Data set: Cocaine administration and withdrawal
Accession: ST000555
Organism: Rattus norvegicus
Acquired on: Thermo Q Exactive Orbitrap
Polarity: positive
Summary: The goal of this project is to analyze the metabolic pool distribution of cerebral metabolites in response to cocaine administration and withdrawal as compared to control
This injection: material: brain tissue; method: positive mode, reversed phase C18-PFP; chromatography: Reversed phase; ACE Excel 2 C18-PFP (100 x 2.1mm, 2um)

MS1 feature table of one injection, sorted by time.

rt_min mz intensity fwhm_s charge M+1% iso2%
1.58 255.2 2.9e4 4 - - -
1.59 237.1 5.7e4 2 1 26 -
1.59 404.1 5.2e4 2 - - -
1.59 243.3 7.7e4 2 - - -
1.59 310.2 4.8e4 6 - - -
1.59 485.4 3.8e4 3 1 35 14
1.59 190.1 3.4e4 4 - - -
1.59 361.3 3.3e4 2 - - -
1.59 189.1 2.9e4 2 - - -
1.59 398.3 2.6e4 2 - - -
1.59 239.1 2.6e4 2 - - -
1.60 504.6 4.7e4 2 - - -
1.61 226.2 6.6e4 2 - - -
1.61 378.1 3.8e4 2 - - -
1.61 466.8 3.4e4 3 - - -
1.62 335.2 3.9e4 2 1 32 -
1.63 221.1 3.5e4 2 - - -
1.63 654.8 3.7e4 1 1 43 -
1.63 259.2 3.1e4 2 - - -
1.63 569.1 2.8e4 2 1 31 -
1.64 153.2 8.6e4 10 - - -
1.64 253.2 5.6e4 2 - - -
1.64 268.9 5.1e4 2 - - -
1.64 427.3 4.0e4 2 - - -
1.64 389.1 3.4e4 2 - - -
1.64 339.2 3.4e4 2 - - -
1.65 456.0 9.2e4 5 - - -
1.65 234.1 6.0e4 2 - - -
1.65 264.1 4.6e4 3 - - -
1.65 226.9 3.7e4 3 - - -
1.65 360.1 3.1e4 4 - - -
1.66 168.2 9.3e4 3 - - -
1.66 311.2 2.9e4 2 - - -
1.66 257.1 3.2e4 2 - - -
1.67 239.1 3.5e4 3 - - -
1.67 302.2 3.4e4 2 - - -
1.68 298.0 5.5e4 2 - - -
1.68 479.5 3.6e4 2 - - -
1.68 319.3 2.6e4 5 - - -
1.69 412.0 7.2e4 3 - - -
1.69 218.1 4.1e4 4 - - -
1.69 147.1 3.1e4 43 - - -
1.70 293.1 4.2e4 3 - - -
1.70 423.2 4.0e4 2 1 22 -
1.70 339.1 4.0e4 2 - - -
1.70 226.1 3.3e4 2 - - -
1.70 460.2 3.1e4 2 - - -
1.71 404.2 6.4e4 2 - - -
1.71 405.2 3.5e4 2 1 35 -
1.71 533.1 2.7e4 3 1 47 -
1.71 100.2 7.7e4 2 - - -
1.71 217.1 6.9e4 5 - - -
1.71 283.1 4.0e4 2 - - -
1.71 204.2 2.7e4 13 - - -
1.72 413.2 1.1e5 2 1 34 13
1.72 366.1 9.8e4 2 1 26 13
1.72 398.2 4.8e4 3 1 26 14
1.72 396.1 3.1e4 2 1 40 -
1.73 95.5 9.9e4 6 - - -
1.73 150.2 4.1e4 4 - - -
1.73 243.3 9.9e4 2 - - -
1.73 133.2 9.0e4 3 - - -
1.73 192.2 4.4e4 2 - - -
1.73 83.0 3.7e4 2 - - -
1.73 244.0 3.6e4 2 - - -
1.74 416.1 8.6e4 3 - - -
1.74 505.7 5.4e4 2 1 23 -
1.74 269.1 5.2e4 2 - - -
1.75 384.9 5.4e4 1 - - -
1.75 525.4 3.1e4 2 - - -
1.76 456.8 3.1e4 2 - - -
1.76 223.2 4.8e4 5 - - -
1.77 282.9 1.2e5 2 1 17 -
1.77 300.9 9.3e4 2 1 15 -
1.77 216.1 8.5e4 2 - - -
1.77 346.1 4.2e4 8 - - -
1.78 161.1 2.8e4 20 - - -
1.78 201.0 7.5e4 2 - - -
1.78 220.1 6.3e4 4 - - -
1.78 250.2 6.2e4 2 - - -
1.78 184.1 5.9e4 3 - - -
1.78 357.9 5.0e4 3 - - -
1.78 228.2 4.8e4 2 1 28 -
1.79 243.0 5.8e4 2 - - -
1.79 187.1 4.2e4 19 - - -
1.79 162.1 3.9e4 7 - - -
1.79 221.1 3.1e4 7 - - -
1.80 458.0 6.3e4 3 - - -
1.80 177.1 2.9e4 7 - - -
1.81 237.2 2.6e4 2 - - -
1.81 178.1 4.8e4 2 - - -
1.81 333.2 4.3e4 3 - - -
1.81 610.3 3.9e4 3 1 27 16
1.81 222.2 3.4e4 6 - - -
1.81 80.3 2.9e4 40 - - -
1.81 104.2 2.7e4 19 - - -
1.82 506.0 4.1e4 2 - - -
1.82 408.8 2.6e4 2 - - -
1.83 257.1 8.8e4 2 - - -
1.83 384.8 7.1e4 2 - - -
1.83 279.1 3.2e4 11 - - -
1.84 251.2 1.1e5 2 1 20 -
1.84 185.3 7.2e4 6 - - -
1.84 204.1 4.3e4 5 - - -
1.84 507.7 4.8e4 2 - - -
1.85 218.1 8.2e4 2 - - -
1.85 452.2 5.4e4 2 1 34 -
1.85 413.4 2.6e4 4 - - -
1.86 586.8 6.1e4 2 1 26 -
1.86 532.5 5.6e4 2 1 25 -
1.86 83.0 3.1e4 4 - - -
1.86 586.0 3.0e4 3 - - -
1.86 280.0 2.7e4 4 - - -
1.86 233.9 7.4e4 2 - - -
1.86 128.3 7.0e4 2 - - -
1.86 341.9 5.7e4 2 - - -
1.86 287.0 4.0e4 2 - - -
1.86 564.2 2.8e4 2 - - -
1.87 144.2 7.8e4 2 - - -
1.87 345.0 7.4e4 2 - - -
1.88 243.3 1.1e5 3 1 20 -
1.88 95.6 1.1e5 3 - - -
1.88 259.1 5.3e4 2 - - -
1.88 336.9 4.2e4 2 - - -
1.88 302.3 3.5e4 2 - - -
1.88 370.9 2.6e4 2 - - -
1.88 330.2 1.2e5 3 - - -
1.88 264.1 3.7e4 3 - - -
1.88 411.5 2.6e4 3 - - -
1.89 120.2 1.0e5 2 - - -
1.89 333.9 6.1e4 3 - - -
1.89 100.2 5.0e4 5 - - -
1.89 412.0 4.4e4 2 - - -
1.89 226.1 4.4e4 3 - - -
1.89 310.1 2.6e4 2 - - -
1.90 441.1 5.5e4 2 - - -
1.90 246.1 4.4e4 2 - - -
1.90 527.0 2.8e4 3 - - -
1.90 251.3 4.0e4 3 - - -
1.90 550.5 3.9e4 3 - - -
1.91 682.0 6.5e4 3 1 27 14
1.91 405.2 5.4e4 4 1 27 -
1.91 413.3 3.6e4 2 - - -
1.91 524.9 3.1e4 2 - - -
1.91 269.1 3.1e4 2 - - -
1.91 260.0 2.8e4 2 - - -
1.92 404.2 1.1e5 3 - - -
1.92 203.2 6.6e4 2 - - -
1.92 331.1 2.9e4 2 - - -
1.92 221.2 5.2e4 3 - - -
1.92 436.1 4.7e4 2 - - -
1.92 607.0 4.7e4 2 1 23 -
1.92 403.3 3.0e4 3 - - -
1.93 455.6 1.3e5 2 1 13 -
1.93 478.9 1.1e5 2 1 12 -
1.93 160.1 3.9e4 3 - - -
1.93 398.1 3.1e4 2 - - -
1.93 638.0 3.1e4 2 - - -
1.93 490.0 2.6e4 5 - - -
1.94 352.1 1.0e5 6 - - -
1.94 257.1 1.0e5 2 - - -
1.94 384.8 6.5e4 3 - - -
1.95 551.0 7.1e4 2 1 30 -
1.95 462.5 4.0e4 2 1 19 -
1.95 856.2 3.1e4 3 1 30 19
1.95 429.4 4.2e4 3 1 40 -
1.95 293.3 3.6e4 2 - - -
1.95 496.0 3.2e4 2 - - -
1.96 504.0 1.1e5 2 1 30 -
1.96 519.3 7.8e4 2 - - -
1.96 210.0 6.4e4 4 - - -
1.96 536.1 6.3e4 4 - - -
1.96 192.1 5.3e4 2 - - -
1.96 362.2 4.1e4 2 - - -
1.96 542.2 3.5e4 2 1 27 -
1.97 787.7 7.9e4 1 - - -
1.97 514.0 4.6e4 2 - - -
1.97 449.1 4.0e4 2 - - -
1.97 353.1 2.7e4 6 - - -
1.98 212.1 1.0e5 5 - - -
1.98 382.2 5.8e4 2 1 27 -
1.98 189.1 4.9e4 2 - - -
1.98 492.5 4.1e4 2 - - -
1.98 343.0 3.7e4 3 - - -
1.98 463.8 2.8e4 2 1 28 -
1.98 95.4 7.3e4 7 - - -
1.98 501.1 5.6e4 3 1 20 -
1.98 351.4 3.7e4 3 - - -
1.98 219.2 3.4e4 2 - - -
1.98 263.9 3.4e4 3 - - -
1.98 226.2 3.3e4 2 - - -
1.98 298.1 3.1e4 3 - - -
1.98 649.1 2.7e4 2 1 28 -
1.99 682.0 5.6e4 2 1 32 -
1.99 435.0 3.4e4 4 - - -
1.99 434.4 1.0e5 2 1 20 -
1.99 249.2 9.4e4 9 - - -
1.99 445.8 5.2e4 3 1 20 -
1.99 165.0 4.0e4 7 - - -
2.00 260.1 3.0e4 2 - - -
